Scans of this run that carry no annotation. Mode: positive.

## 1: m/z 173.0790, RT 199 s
mass <- c(173.079, 150.016, 116.013, 97.068, 131.022, 131.912, 113.106, 148.979, 165.008, 130.971, 162.002)
h <- c(1000, 684, 182, 166, 150, 119, 115, 95, 95, 71, 47)

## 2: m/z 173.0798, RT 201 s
mass <- c(173.077, 150.015, 122.019, 144.002, 84.960, 155.036, 114.969, 149.901, 99.008, 119.088, 166.985, 158.065, 137.096, 167.061, 161.965, 162.009)
h <- c(1000, 798, 217, 209, 133, 125, 114, 114, 99, 99, 95, 84, 76, 65, 61, 53)

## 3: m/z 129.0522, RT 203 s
mass <- c(129.054, 84.959, 84.082, 125.989, 110.063)
h <- c(1000, 76, 63, 55, 46)

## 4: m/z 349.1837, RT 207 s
mass <- c(349.181, 288.144, 127.154, 239.043, 101.052, 254.981, 342.176, 298.930, 256.007, 291.162, 242.982, 330.147, 125.095, 153.014, 281.098, 300.801, 335.067, 140.067)
h <- c(1000, 147, 130, 123, 116, 116, 116, 109, 105, 98, 88, 88, 84, 84, 77, 74, 74, 70)

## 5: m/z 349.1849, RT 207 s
mass <- c(349.187, 344.978, 265.980, 234.031, 325.065, 151.094, 347.191, 171.120, 325.169, 332.321, 308.160, 325.899, 336.038, 261.104, 279.040, 279.086, 330.957, 150.066)
h <- c(1000, 121, 107, 93, 85, 82, 82, 76, 76, 70, 65, 59, 59, 54, 54, 51, 51, 45)

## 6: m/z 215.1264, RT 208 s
mass <- c(215.125, 211.027, 146.934, 169.054, 174.962, 82.029, 130.999, 194.953, 178.212, 190.962, 193.010, 205.076, 114.954, 117.985, 157.021, 202.965, 208.982)
h <- c(1000, 127, 114, 101, 98, 85, 82, 76, 73, 73, 73, 73, 66, 63, 51, 51, 51)

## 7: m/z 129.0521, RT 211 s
mass <- c(129.052, 117.003)
h <- c(1000, 134)

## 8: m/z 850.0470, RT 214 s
mass <- c(807.996, 850.051, 808.995, 675.987, 583.983, 185.946, 655.974, 126.054, 610.178, 693.972, 164.939)
h <- c(1000, 303, 126, 117, 77, 57, 53, 51, 51, 47, 43)

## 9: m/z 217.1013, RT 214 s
mass <- c(211.012, 194.977, 143.013, 199.194, 145.015, 128.030, 194.038, 167.173, 171.048, 179.021, 193.004, 191.005)
h <- c(1000, 833, 695, 695, 667, 639, 639, 556, 556, 556, 556, 417)

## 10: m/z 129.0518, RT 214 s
mass <- c(129.052, 118.056, 114.042, 124.965, 84.045)
h <- c(1000, 127, 124, 98, 87)

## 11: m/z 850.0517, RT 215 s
mass <- c(808.001, 850.043, 809.006, 675.978, 452.928, 399.984, 431.955, 544.460, 481.989, 319.943, 543.978, 427.970, 309.151, 759.289, 742.762, 263.955, 337.947, 398.960)
h <- c(1000, 297, 149, 117, 82, 71, 71, 69, 67, 65, 65, 63, 61, 61, 58, 56, 56, 56)

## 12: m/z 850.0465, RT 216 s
mass <- c(807.995, 850.038, 809.008, 245.940, 337.175, 500.951, 431.955, 543.959, 625.047, 675.977, 261.129, 407.852, 472.936, 639.806, 155.983, 544.975, 576.863, 673.443)
h <- c(1000, 332, 150, 97, 79, 71, 65, 63, 60, 60, 58, 53, 49, 49, 48, 48, 48, 48)

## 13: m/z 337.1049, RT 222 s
mass <- c(331.231, 335.079, 125.126, 208.079, 137.105, 214.013, 129.103, 266.099, 317.868, 320.283, 257.048, 216.099, 318.900, 234.094, 135.119, 173.096, 292.955, 329.197)
h <- c(1000, 771, 750, 708, 667, 667, 604, 604, 604, 604, 583, 562, 562, 542, 521, 521, 521, 521)

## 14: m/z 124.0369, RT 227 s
mass <- c(100.032, 124.038, 88.023, 113.961, 83.977, 107.059, 95.049, 97.004)
h <- c(1000, 549, 451, 366, 296, 296, 282, 225)

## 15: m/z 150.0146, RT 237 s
mass <- c(150.014, 84.961, 146.028, 104.010, 106.039, 133.006, 80.942, 99.001, 77.005, 83.050, 88.019, 126.979, 130.999, 110.008, 128.017)
h <- c(1000, 222, 222, 177, 157, 157, 141, 121, 116, 116, 116, 106, 101, 91, 86)

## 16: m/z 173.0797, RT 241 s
mass <- c(173.077, 150.015, 84.960, 155.141, 146.083, 83.087, 156.067, 97.029, 122.019, 136.123, 151.028, 156.050, 163.001, 143.993)
h <- c(1000, 691, 148, 130, 99, 83, 80, 77, 74, 74, 71, 68, 52, 43)

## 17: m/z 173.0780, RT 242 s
mass <- c(173.081, 150.015, 131.928, 127.115, 148.039, 148.978, 84.959, 167.955, 132.005)
h <- c(1000, 416, 121, 87, 81, 78, 69, 61, 52)

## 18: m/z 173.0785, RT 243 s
mass <- c(173.076, 150.015, 155.144, 163.006, 148.076, 131.921, 109.101, 131.999, 162.002)
h <- c(1000, 248, 141, 111, 107, 103, 98, 77, 47)

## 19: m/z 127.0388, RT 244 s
mass <- c(127.038, 84.961, 121.008, 109.103, 116.963, 102.972, 97.992)
h <- c(1000, 684, 197, 150, 150, 120, 94)

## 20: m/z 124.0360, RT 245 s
mass <- c(124.039, 100.029)
h <- c(1000, 296)

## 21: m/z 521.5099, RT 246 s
mass <- c(507.496, 498.498, 509.502, 507.996, 466.787, 498.709, 340.205, 507.923, 503.832, 510.937, 408.845, 316.958, 459.924, 275.006, 395.900, 489.718, 508.495, 519.012)
h <- c(1000, 326, 293, 268, 184, 180, 142, 125, 121, 117, 113, 109, 109, 105, 100, 100, 100, 100)

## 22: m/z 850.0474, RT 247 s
mass <- c(807.998, 850.048, 675.978, 809.008, 810.002, 807.893, 563.947, 175.991, 647.388, 480.869, 583.976, 570.409, 807.838)
h <- c(1000, 341, 155, 150, 88, 73, 64, 52, 46, 45, 44, 43, 43)

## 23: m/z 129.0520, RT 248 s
mass <- c(129.052, 126.047, 109.029, 114.973, 118.016, 113.097)
h <- c(1000, 104, 92, 82, 76, 66)

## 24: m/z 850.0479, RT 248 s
mass <- c(808.003, 850.053, 809.001, 809.997, 807.899, 675.975, 319.926, 563.961, 246.923, 543.960, 848.022)
h <- c(1000, 376, 270, 94, 75, 71, 67, 67, 59, 53, 45)

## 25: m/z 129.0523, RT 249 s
mass <- c(129.052, 127.006, 111.065, 113.062, 113.940, 110.065)
h <- c(1000, 181, 114, 114, 89, 66)

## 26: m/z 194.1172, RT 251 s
mass <- c(194.121, 170.048, 182.053, 142.973, 188.967, 81.036, 120.046, 177.050, 182.087, 135.046, 117.990, 135.119)
h <- c(1000, 173, 173, 137, 132, 110, 105, 105, 105, 96, 91, 78)

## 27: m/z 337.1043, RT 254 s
mass <- c(337.108, 335.207, 308.226, 270.766, 291.874, 254.260, 96.052, 194.910, 154.160, 206.974, 333.916, 271.125, 221.004, 283.929, 335.291, 168.041, 240.238, 179.103)
h <- c(1000, 229, 130, 119, 116, 113, 106, 99, 96, 96, 96, 92, 89, 89, 89, 82, 82, 78)

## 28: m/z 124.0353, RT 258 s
mass <- c(124.037, 106.029, 113.037)
h <- c(1000, 728, 286)

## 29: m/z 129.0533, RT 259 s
mass <- c(129.053, 118.037, 106.029, 112.016, 99.002, 97.006, 111.963)
h <- c(1000, 81, 73, 73, 66, 43, 38)

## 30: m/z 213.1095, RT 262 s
mass <- c(213.110, 143.996, 139.111, 155.067, 169.998, 77.007, 190.140, 84.960, 207.053, 139.072, 142.982, 171.005, 195.119, 209.014, 197.151)
h <- c(1000, 291, 106, 103, 103, 94, 91, 88, 88, 66, 66, 59, 59, 44, 41)

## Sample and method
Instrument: maXis
Study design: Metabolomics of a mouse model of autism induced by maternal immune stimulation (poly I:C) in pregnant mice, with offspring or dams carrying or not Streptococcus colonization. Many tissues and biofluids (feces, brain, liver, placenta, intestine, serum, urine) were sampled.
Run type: blank
Data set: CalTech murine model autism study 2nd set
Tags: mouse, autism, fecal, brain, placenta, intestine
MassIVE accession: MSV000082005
